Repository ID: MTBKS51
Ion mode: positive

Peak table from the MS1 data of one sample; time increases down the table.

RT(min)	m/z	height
16.05	553.537	9.4e1
16.05	568.455	8.3e1
16.05	685.572	7.1e1
16.05	644.596	7.0e1
16.05	660.498	6.7e1
16.05	472.362	6.4e1
16.05	625.623	5.0e1
16.05	413.279	4.0e1
16.05	702.685	3.2e1
16.06	467.411	1.4e2
16.06	438.374	1.4e2
16.06	556.439	1.2e2
16.06	597.498	9.7e1
16.06	554.438	9.2e1
16.06	394.333	7.1e1
16.06	647.613	5.0e1
16.06	542.552	4.1e1
16.06	528.543	3.8e1
16.06	229.137	3.3e1
16.07	712.615	7.7e1
16.07	660.625	7.2e1
16.07	415.298	7.2e1
16.07	574.503	1.4e2
16.07	424.358	1.3e2
16.07	453.396	1.2e2
16.07	504.430	1.1e2
16.07	554.444	8.2e1
16.07	657.544	7.7e1
16.07	353.278	7.7e1
16.07	486.375	7.7e1
16.07	470.449	7.6e1
16.07	397.331	7.3e1
16.07	709.576	6.1e1
16.07	726.607	5.3e1
16.07	284.907	4.6e1
16.07	336.295	4.5e1
16.07	690.541	3.3e1
16.08	520.462	1.4e2
16.08	568.563	1.2e2
16.08	490.406	1.1e2
16.08	584.482	1.1e2
16.08	622.604	1.1e2
16.08	583.492	1.1e2
16.08	492.429	1.1e2
16.08	411.352	1.1e2
16.08	551.519	1.0e2
16.08	525.394	7.4e1
16.08	500.394	6.9e1
16.08	313.233	6.5e1
16.08	354.281	6.1e1
16.08	733.553	4.5e1
16.08	402.286	4.0e1
16.09	452.393	1.1e2
16.09	443.330	1.1e2
16.09	630.562	9.3e1
16.09	533.375	8.4e1
16.09	516.426	8.2e1
16.09	644.488	6.8e1
16.09	663.456	6.5e1
16.09	112.516	3.9e1
16.09	706.716	3.9e1
16.10	426.384	1.2e2
16.10	525.489	1.1e2
16.10	612.505	1.0e2
16.10	632.593	9.8e1
16.10	681.431	8.7e1
16.10	429.311	8.2e1
16.10	630.469	6.2e1
16.10	690.667	6.0e1
16.10	716.550	5.8e1
16.10	217.099	5.3e1
16.10	398.354	4.1e1
16.10	570.584	3.4e1
16.11	503.416	1.5e2
16.11	481.431	1.5e2
16.11	466.406	1.3e2
16.11	554.549	1.2e2
16.11	518.447	1.2e2
16.11	467.416	1.2e2
16.11	540.531	1.2e2
16.11	648.623	9.6e1
16.11	498.489	8.3e1
16.11	339.264	3.2e1
16.12	560.488	1.4e2
16.12	633.551	1.1e2
16.12	699.580	8.0e1
16.12	698.600	7.6e1
16.12	514.399	5.5e1
16.12	351.268	4.9e1
16.12	472.362	4.8e1
16.13	427.379	9.7e1
16.13	377.284	8.4e1
16.13	593.478	7.4e1
16.13	381.317	4.2e1
16.13	612.625	3.1e1
16.13	782.641	3.0e1
16.13	441.369	1.5e2
16.13	461.373	1.5e2
16.13	451.382	1.4e2
16.13	553.420	1.1e2
16.13	544.453	1.1e2
16.13	478.409	1.1e2
16.13	674.629	7.6e1
16.13	474.382	7.6e1
16.13	747.558	6.3e1
16.13	412.360	5.8e1
16.13	387.264	5.2e1
16.13	694.590	4.0e1
16.14	453.402	1.2e2
16.14	594.574	1.2e2
16.14	530.437	1.1e2
16.14	664.641	7.6e1
16.14	651.652	4.9e1
16.14	514.509	4.7e1
16.15	587.486	1.3e2
16.15	499.395	1.2e2
16.15	409.343	8.4e1
16.15	367.297	7.7e1
16.15	405.309	4.3e1
16.15	186.981	4.3e1
16.15	536.158	3.6e1
16.16	479.420	1.5e2
16.16	509.466	1.4e2
16.16	605.543	1.3e2
16.16	598.510	1.2e2
16.16	642.540	1.0e2
16.16	610.607	9.1e1
16.16	611.495	9.0e1
16.16	662.644	7.2e1
16.16	712.601	7.2e1
16.16	697.568	6.9e1
16.16	444.342	5.5e1
16.16	652.670	5.1e1
16.16	381.312	4.5e1
16.16	541.545	4.5e1
16.16	758.576	4.3e1
16.16	111.518	3.3e1
16.17	601.497	1.5e2
16.17	533.460	1.4e2
16.17	588.519	1.2e2
16.17	366.308	9.6e1
16.17	630.577	9.3e1
16.17	583.476	9.0e1
16.17	596.491	7.2e1
16.17	368.299	6.3e1
16.17	369.307	4.0e1
16.18	510.472	1.5e2
16.18	561.485	1.5e2
16.18	473.361	1.3e2
16.18	604.566	1.3e2
16.18	452.387	1.2e2
16.18	464.401	1.1e2
16.18	616.465	1.1e2
16.18	646.603	9.6e1
16.18	558.475	9.6e1
16.18	629.502	9.1e1
16.18	526.522	8.1e1
16.18	460.360	8.1e1
16.18	474.376	7.0e1
16.18	446.338	6.8e1
16.18	700.548	6.8e1
16.18	353.282	6.7e1
16.18	514.413	6.5e1
16.18	744.587	5.1e1
16.18	456.430	4.4e1
16.18	598.610	3.7e1
16.18	195.122	3.5e1
16.18	686.179	3.2e1
16.18	589.498	1.3e2
16.18	357.253	1.2e2
16.18	636.626	9.4e1
16.18	595.491	8.4e1
16.18	471.362	8.4e1
16.18	448.364	8.4e1
16.18	539.422	8.4e1
16.18	581.571	7.3e1
16.18	497.371	7.2e1
16.18	355.285	6.7e1
16.18	405.321	4.7e1
16.19	451.387	1.4e2
16.19	628.518	1.3e2
16.19	622.609	1.2e2
16.19	365.280	8.1e1
16.19	657.535	8.0e1
16.19	469.431	8.0e1
16.19	790.578	6.1e1
16.19	322.285	4.7e1
16.19	702.682	4.4e1
16.20	606.569	1.4e2
16.20	435.355	1.4e2
16.20	605.529	1.3e2
16.20	511.483	9.7e1
16.20	516.430	8.4e1
16.20	655.543	8.2e1
16.20	711.601	6.0e1
16.20	696.586	5.9e1
16.20	338.335	5.9e1
16.20	691.503	5.2e1
16.20	556.556	5.1e1
16.20	704.695	5.0e1
